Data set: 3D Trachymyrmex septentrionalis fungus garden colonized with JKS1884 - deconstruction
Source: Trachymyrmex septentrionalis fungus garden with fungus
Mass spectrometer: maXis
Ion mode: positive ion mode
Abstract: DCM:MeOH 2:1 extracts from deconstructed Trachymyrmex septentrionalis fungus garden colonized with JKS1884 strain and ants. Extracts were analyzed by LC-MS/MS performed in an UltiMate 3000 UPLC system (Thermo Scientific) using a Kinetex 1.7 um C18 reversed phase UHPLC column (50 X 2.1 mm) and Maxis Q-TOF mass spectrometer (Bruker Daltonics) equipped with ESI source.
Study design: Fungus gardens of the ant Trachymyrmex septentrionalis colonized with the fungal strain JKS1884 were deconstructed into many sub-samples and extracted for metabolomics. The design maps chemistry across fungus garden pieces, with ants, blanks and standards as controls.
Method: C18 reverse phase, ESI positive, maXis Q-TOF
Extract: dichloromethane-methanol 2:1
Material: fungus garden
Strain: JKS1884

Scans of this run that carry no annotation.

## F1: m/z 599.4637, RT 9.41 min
95.0869 : 4
107.0886 : 5
109.1005 : 3
120.0534 : 3
121.0649 : 4
149.1223 : 3
177.1556 : 3
181.1633 : 3
193.0842 : 3
195.0976 : 3
196.1086 : 3
213.1105 : 3
270.2805 : 3
282.2824 : 6
291.2381 : 3
299.1994 : 4
301.2891 : 4
307.2183 : 3
309.2736 : 5
311.3246 : 4
317.2088 : 100
318.2089 : 19
319.2117 : 3
341.3270 : 3
357.3931 : 7
365.2370 : 3
595.6785 : 4
596.6453 : 5
596.6998 : 10
597.3436 : 6
597.3923 : 3
597.6347 : 4
599.4620 : 92

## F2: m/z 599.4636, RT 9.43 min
133.1014 : 6
161.0570 : 5
189.1255 : 6
221.1191 : 5
272.2789 : 6
282.3102 : 5
301.3111 : 5
302.2061 : 6
310.2927 : 6
312.3105 : 5
317.2068 : 67
318.2111 : 10
321.2346 : 7
426.0816 : 5
438.4198 : 6
491.0834 : 5
499.3828 : 5
595.6853 : 15
596.6199 : 14
596.6746 : 12
597.6398 : 10
599.4640 : 100

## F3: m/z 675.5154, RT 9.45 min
95.0886 : 2
121.1044 : 3
125.1365 : 2
175.1169 : 2
207.0991 : 19
211.0618 : 5
223.1324 : 2
239.2372 : 2
263.1217 : 7
319.2183 : 3
335.1425 : 6
337.2391 : 4
339.2845 : 7
340.2914 : 3
377.1862 : 2
395.2359 : 2
433.2890 : 2
446.2565 : 2
475.3352 : 4
533.3780 : 4
545.3795 : 100
546.3817 : 31
547.3857 : 8
575.5183 : 6
577.5324 : 4
578.5203 : 2
657.5043 : 4
675.5219 : 9

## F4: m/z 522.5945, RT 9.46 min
95.0520 : 1
170.0867 : 1
170.1963 : 1
190.0553 : 1
193.0925 : 1
216.1682 : 1
226.2211 : 1
226.2424 : 1
235.2086 : 1
239.2397 : 1
245.1570 : 1
267.2669 : 2
268.2985 : 5
269.3062 : 1
270.2063 : 1
270.3181 : 3
284.3263 : 3
296.3355 : 3
299.3044 : 1
312.3618 : 1
313.2336 : 1
328.3594 : 7
329.3464 : 1
340.3908 : 1
347.3712 : 1
352.3664 : 3
354.3781 : 2
371.3673 : 1
477.7066 : 1
481.2950 : 1
506.5547 : 2
519.5535 : 1
520.5760 : 7
522.5959 : 100

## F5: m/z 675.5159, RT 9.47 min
109.1039 : 3
155.0109 : 2
173.1129 : 2
207.0989 : 17
263.0865 : 2
263.1265 : 11
264.1256 : 6
335.1469 : 6
336.1542 : 2
337.2353 : 3
339.2881 : 6
356.3819 : 3
391.2158 : 3
393.2618 : 3
433.2903 : 5
449.2491 : 2
475.3460 : 2
515.3646 : 2
545.3794 : 100
546.3835 : 42
547.3818 : 7
575.5097 : 6
576.5033 : 3
577.5139 : 3
614.5167 : 2
657.5102 : 4
675.5169 : 11

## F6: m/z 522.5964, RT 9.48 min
107.0884 : 1
156.1734 : 1
167.1129 : 1
195.2143 : 1
226.2168 : 1
239.2383 : 3
242.2934 : 1
253.0396 : 1
256.2909 : 1
267.2695 : 1
268.2461 : 1
268.2975 : 3
269.2959 : 1
270.3133 : 6
271.3224 : 2
282.3008 : 1
284.3316 : 2
286.2839 : 1
296.3058 : 1
296.3374 : 2
297.3342 : 1
310.3508 : 2
328.3564 : 6
329.3680 : 2
333.2327 : 1
338.3908 : 1
352.3566 : 2
353.3507 : 1
354.3682 : 1
356.3595 : 1
356.3885 : 1
506.5594 : 2
519.3338 : 1
519.3865 : 1
520.5809 : 6
522.5938 : 100

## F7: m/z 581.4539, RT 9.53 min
180.1453 : 3
192.1153 : 2
210.1404 : 3
268.3035 : 6
270.2761 : 3
282.2800 : 5
295.2935 : 6
296.3001 : 4
296.3317 : 10
297.3341 : 3
298.3119 : 3
300.2926 : 4
300.3256 : 7
301.2206 : 19
302.2299 : 3
303.2303 : 10
304.2296 : 5
311.3520 : 3
323.3286 : 6
324.3636 : 5
325.3228 : 2
325.3647 : 6
326.3449 : 2
328.2809 : 2
352.4004 : 4
363.2173 : 3
425.3427 : 2
477.3579 : 2
519.2549 : 2
562.6431 : 6
565.4478 : 2
578.5034 : 8
578.6287 : 100
579.4212 : 3
579.5247 : 2
579.6335 : 52

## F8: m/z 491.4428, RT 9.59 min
109.1027 : 8
110.0651 : 8
149.0203 : 7
161.0868 : 7
165.0481 : 7
173.0906 : 7
177.0828 : 8
186.2254 : 7
188.1128 : 8
221.1457 : 8
242.2795 : 10
245.1602 : 7
256.2813 : 8
270.3154 : 10
290.7961 : 7
294.3091 : 7
398.2371 : 6
419.1578 : 6
447.4306 : 10
450.0001 : 7
489.4229 : 24
491.4420 : 100

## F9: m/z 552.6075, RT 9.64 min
211.2104 : 2
213.1293 : 2
254.2467 : 3
256.2976 : 2
267.2681 : 41
268.2718 : 6
270.3134 : 4
271.2671 : 6
272.2908 : 4
273.2900 : 2
282.2754 : 5
282.3155 : 9
283.2830 : 3
284.3357 : 5
285.3351 : 3
294.1393 : 2
296.3305 : 54
297.3355 : 6
300.3289 : 10
301.3250 : 3
310.3476 : 3
317.1953 : 2
338.3788 : 3
339.3830 : 3
356.3833 : 27
357.3892 : 9
386.2961 : 4
475.9645 : 2
489.7997 : 2
534.6064 : 7
535.6036 : 5
549.3375 : 4
549.6136 : 9
550.5101 : 3
550.6193 : 100
552.6055 : 87

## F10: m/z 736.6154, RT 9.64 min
117.0738 : 6
135.1243 : 7
137.1344 : 5
144.1035 : 7
160.1195 : 5
173.0987 : 5
175.1465 : 5
180.0966 : 5
184.0725 : 5
211.1787 : 5
213.1761 : 6
236.1507 : 35
237.1546 : 5
269.2195 : 5
273.1755 : 5
275.0807 : 5
277.2243 : 5
283.1668 : 5
354.3763 : 6
377.3175 : 16
378.3335 : 10
393.3413 : 5
394.3297 : 8
456.3705 : 7
457.3720 : 7
474.3761 : 66
475.3831 : 20
480.3680 : 13
498.3755 : 21
499.3785 : 19
500.3910 : 12
501.3135 : 5
575.5039 : 5
576.5128 : 5
734.5887 : 6
736.6099 : 100

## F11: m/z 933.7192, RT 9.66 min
123.1154 : 10
247.1346 : 9
317.2102 : 13
335.2183 : 43
337.2306 : 8
473.2859 : 9
485.3588 : 32
486.3520 : 12
599.4982 : 12
613.4955 : 9
621.4807 : 12
635.4716 : 13
653.4761 : 12
654.4908 : 13
667.4882 : 9
680.5015 : 29
681.4963 : 11
693.5060 : 12
694.4670 : 10
721.5464 : 9
763.5854 : 15
764.6025 : 16
781.5847 : 9
793.5950 : 13
794.5951 : 12
803.6049 : 22
817.6075 : 12
818.6431 : 12
844.6249 : 10
845.6288 : 100
846.6302 : 60
847.6310 : 18
915.7042 : 57
916.7079 : 21
917.7156 : 25
933.7206 : 81

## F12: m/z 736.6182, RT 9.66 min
105.0730 : 9
119.0879 : 8
123.1185 : 11
137.0941 : 8
144.1041 : 24
151.1522 : 7
159.0948 : 9
159.1211 : 11
170.1195 : 8
215.1798 : 8
223.1298 : 8
230.2479 : 8
236.1490 : 75
237.1537 : 14
251.1829 : 9
372.3226 : 7
377.3186 : 42
378.3267 : 10
393.3046 : 13
456.3642 : 48
457.3621 : 10
473.5331 : 9
474.3788 : 100
475.3788 : 41
477.3846 : 7
480.3152 : 7
481.3627 : 10
482.3773 : 14
498.3793 : 45
499.3846 : 21
500.3900 : 22
501.4080 : 10
508.3060 : 7
533.3340 : 9
545.3743 : 7
734.5377 : 9

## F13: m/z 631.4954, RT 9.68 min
324.2117 : 3
362.1875 : 3
418.2509 : 25
419.2494 : 7
474.3149 : 100
475.3168 : 31
476.3201 : 4
530.3793 : 71
531.3844 : 27
532.3906 : 5
586.4391 : 50
587.4467 : 17
588.4525 : 4

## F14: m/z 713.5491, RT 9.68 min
433.3062 : 100
434.3096 : 29
435.3134 : 4
695.5400 : 3
713.5480 : 41

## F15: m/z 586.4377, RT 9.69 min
230.0906 : 2
282.1677 : 3
306.1196 : 8
314.3129 : 3
324.1932 : 3
362.1837 : 18
363.2049 : 4
418.2508 : 31
419.2549 : 11
420.2607 : 3
474.2228 : 4
474.3139 : 100
475.3162 : 37
476.3146 : 8
530.3785 : 25
531.3717 : 10
532.3907 : 3
584.6171 : 2
586.4362 : 8

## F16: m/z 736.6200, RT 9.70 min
107.0916 : 5
121.0910 : 4
133.0987 : 9
144.1111 : 4
157.1017 : 5
165.0895 : 4
189.1619 : 5
213.1298 : 9
218.1431 : 5
225.1599 : 5
236.1473 : 42
239.2399 : 4
261.1710 : 5
269.1905 : 8
293.1982 : 4
323.2441 : 6
364.3166 : 5
368.3864 : 94
369.3865 : 21
370.3905 : 7
375.3017 : 7
377.3168 : 60
378.3114 : 17
379.3230 : 4
393.3116 : 20
394.3283 : 5
456.3704 : 16
474.3776 : 44
475.3853 : 18
480.3652 : 9
482.3504 : 5
498.3740 : 19
499.3711 : 12
575.4959 : 4
648.5143 : 5
736.6094 : 100

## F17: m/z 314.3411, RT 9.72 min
100.1092 : 2
114.1298 : 5
142.1570 : 2
156.1377 : 2
156.1770 : 4
170.1900 : 4
184.2068 : 3
198.2185 : 4
202.2166 : 3
226.2529 : 7
229.2497 : 2
240.2710 : 3
244.2631 : 6
254.2844 : 7
255.2867 : 2
268.2999 : 4
269.3064 : 3
282.3147 : 100
283.3206 : 18

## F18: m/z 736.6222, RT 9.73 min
236.1491 : 4
368.3875 : 100
369.3900 : 31
370.3956 : 3
377.3195 : 5
456.3633 : 3
474.3789 : 11
475.3754 : 5
498.3766 : 4

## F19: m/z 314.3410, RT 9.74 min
114.1298 : 5
142.1604 : 5
156.1770 : 2
184.2069 : 3
198.2220 : 6
212.2386 : 5
226.2518 : 12
227.2552 : 4
240.2675 : 3
244.2645 : 7
245.2618 : 2
254.2800 : 3
268.3000 : 7
282.3149 : 100
283.3185 : 26
284.3217 : 3
314.3426 : 13

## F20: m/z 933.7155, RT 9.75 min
195.0923 : 9
207.1051 : 9
279.2219 : 10
317.2054 : 9
335.2156 : 23
471.3370 : 13
485.3607 : 8
486.3685 : 7
526.3846 : 8
530.3705 : 7
599.5064 : 9
622.4898 : 14
626.4568 : 8
635.4647 : 12
653.4548 : 13
680.4960 : 10
693.5227 : 18
694.5139 : 10
695.5121 : 8
750.5940 : 9
751.6045 : 8
765.5858 : 8
781.5714 : 7
803.5942 : 16
804.6263 : 40
805.6387 : 15
806.6266 : 9
816.6312 : 7
817.6276 : 8
821.6097 : 10
845.6210 : 100
846.6376 : 27
847.6238 : 15
915.7084 : 34
916.7173 : 14
933.7244 : 46

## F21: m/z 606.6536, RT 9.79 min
97.0991 : 1
131.0860 : 1
267.2666 : 5
268.2680 : 1
270.3135 : 1
282.3160 : 1
283.2475 : 1
284.3318 : 3
296.3291 : 6
298.3108 : 1
298.3431 : 1
300.2950 : 1
308.2999 : 1
313.3547 : 1
323.3271 : 5
324.3621 : 1
325.2113 : 1
326.2169 : 1
326.3802 : 2
333.2297 : 1
338.3839 : 1
340.3917 : 3
352.3504 : 1
352.3910 : 4
354.3750 : 1
356.3835 : 1
511.8122 : 1
520.3868 : 1
588.6336 : 1
590.6628 : 2
603.6260 : 1
604.4053 : 1
604.5286 : 1
604.6360 : 4
604.6760 : 3
606.6531 : 100

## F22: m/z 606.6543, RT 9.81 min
95.0875 : 1
101.0731 : 1
165.1658 : 1
190.1091 : 1
207.1027 : 2
207.1290 : 1
243.2025 : 1
267.2713 : 5
270.3193 : 1
271.3139 : 1
282.3132 : 2
284.2942 : 1
284.3375 : 3
294.1732 : 1
296.3306 : 4
297.3365 : 1
298.3085 : 1
298.3500 : 1
300.3246 : 2
308.3238 : 1
323.1953 : 1
323.3304 : 4
324.3382 : 2
326.3789 : 1
328.3453 : 1
338.3825 : 2
340.3946 : 1
352.3965 : 2
353.3975 : 1
354.3721 : 1
436.5020 : 1
590.6794 : 2
591.6697 : 1
603.6031 : 1
604.6369 : 3
606.6538 : 100

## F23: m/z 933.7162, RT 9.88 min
247.1286 : 11
317.2104 : 16
335.2198 : 21
336.2225 : 9
401.2655 : 8
513.3474 : 6
557.3824 : 6
565.3846 : 16
569.3763 : 6
599.5010 : 6
621.4779 : 13
635.4669 : 10
653.4772 : 23
654.4811 : 8
680.5016 : 17
693.5035 : 10
694.5073 : 10
751.5685 : 6
763.5855 : 9
764.5887 : 13
765.5905 : 9
781.5895 : 6
793.5931 : 9
794.6038 : 6
803.6084 : 11
804.6255 : 15
805.5804 : 6
805.6245 : 8
817.6273 : 9
845.6232 : 100
846.6277 : 51
847.6279 : 17
915.7120 : 32
916.7037 : 30
917.7154 : 10
933.7167 : 55

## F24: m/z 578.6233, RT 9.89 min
97.1040 : 2
109.0980 : 2
121.1027 : 3
152.1113 : 2
163.0761 : 2
167.1062 : 2
202.1023 : 2
231.2134 : 2
239.2389 : 8
240.2439 : 2
262.1858 : 2
267.2673 : 7
270.3163 : 5
271.3168 : 3
275.2039 : 2
280.3343 : 3
284.3291 : 4
295.2988 : 7
295.3284 : 2
296.3341 : 6
300.3264 : 2
301.2071 : 3
307.2994 : 2
312.3657 : 2
323.1962 : 6
326.3606 : 2
329.3521 : 2
340.3905 : 2
352.3850 : 2
357.2115 : 2
436.4775 : 2
442.3267 : 2
539.4023 : 4
562.6300 : 5
576.6439 : 14
578.6259 : 100

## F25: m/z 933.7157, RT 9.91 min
247.1302 : 8
263.2354 : 6
317.2059 : 15
335.2161 : 20
336.2174 : 8
415.2632 : 6
471.3429 : 8
485.3548 : 12
513.3585 : 6
565.3796 : 9
569.3713 : 8
621.4858 : 9
635.4634 : 12
653.4755 : 26
654.4742 : 10
680.4975 : 26
681.4999 : 13
693.4896 : 11
707.5184 : 7
763.5723 : 10
764.5936 : 18
765.5871 : 9
793.5934 : 18
794.6118 : 8
803.5897 : 15
803.6327 : 13
804.6240 : 28
805.6319 : 10
821.6223 : 7
845.6265 : 100
846.6270 : 56
847.6304 : 18
915.7043 : 42
916.7063 : 26
917.7116 : 12
933.7181 : 62

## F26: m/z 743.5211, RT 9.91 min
195.1015 : 9
210.1351 : 6
211.1489 : 8
247.1299 : 33
251.1787 : 13
252.1826 : 7
317.2063 : 13
333.2033 : 10
335.2195 : 43
377.3192 : 14
378.3122 : 7
409.2401 : 6
415.2888 : 7
431.2915 : 35
432.2870 : 14
433.3054 : 100
434.3049 : 23
449.2858 : 8
490.3141 : 13
491.2898 : 7
492.2816 : 9
493.3148 : 8
503.3248 : 15
505.3177 : 12
518.3575 : 7
573.4072 : 6
614.4360 : 10
615.4293 : 6
655.4313 : 49
656.4349 : 44
657.4403 : 18
697.4806 : 8
701.4135 : 13
702.4363 : 9
725.5046 : 11
743.5116 : 15

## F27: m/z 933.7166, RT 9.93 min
317.2043 : 19
335.2179 : 48
485.3580 : 12
557.3778 : 12
565.3909 : 11
599.5085 : 13
613.4763 : 8
621.4933 : 17
635.4667 : 20
653.4700 : 19
654.4818 : 10
680.4978 : 32
681.5026 : 11
693.5078 : 17
694.5101 : 14
707.5191 : 11
749.5684 : 10
750.5715 : 10
763.5889 : 12
764.5933 : 25
793.5969 : 27
794.6187 : 8
803.6092 : 26
804.6183 : 44
805.6307 : 28
806.6074 : 14
821.6277 : 13
833.6246 : 11
844.6156 : 8
845.6266 : 100
846.6351 : 65
847.6311 : 20
915.7070 : 55
916.7136 : 34
917.7205 : 13
933.7117 : 86

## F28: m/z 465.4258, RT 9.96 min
123.0797 : 1
156.1675 : 1
173.1338 : 1
183.1736 : 2
212.2422 : 1
240.1844 : 1
272.2850 : 1
282.3117 : 1
284.3308 : 1
297.2327 : 2
297.2709 : 1
312.3317 : 2
338.3770 : 8
339.3838 : 3
340.3919 : 4
356.3902 : 12
357.3925 : 1
396.4582 : 1
436.4897 : 1
465.4262 : 100

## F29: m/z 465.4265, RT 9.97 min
97.0664 : 1
156.1714 : 1
163.1476 : 1
170.1930 : 1
183.1753 : 1
205.1189 : 1
212.2405 : 2
256.3041 : 1
283.3242 : 1
293.1811 : 1
297.2451 : 1
310.3490 : 1
324.3644 : 1
336.3593 : 1
338.3773 : 8
340.3891 : 5
341.3857 : 2
356.3879 : 12
357.3932 : 1
365.4166 : 1
390.4059 : 1
465.4272 : 100

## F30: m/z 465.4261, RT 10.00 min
95.0605 : 3
146.1463 : 1
183.1729 : 2
198.2187 : 2
198.9912 : 1
242.2785 : 2
254.2801 : 1
268.2779 : 2
295.3218 : 1
297.2273 : 1
338.3764 : 22
339.3876 : 1
340.3919 : 7
354.3901 : 2
356.3867 : 18
357.3951 : 1
359.2974 : 1
465.4265 : 100
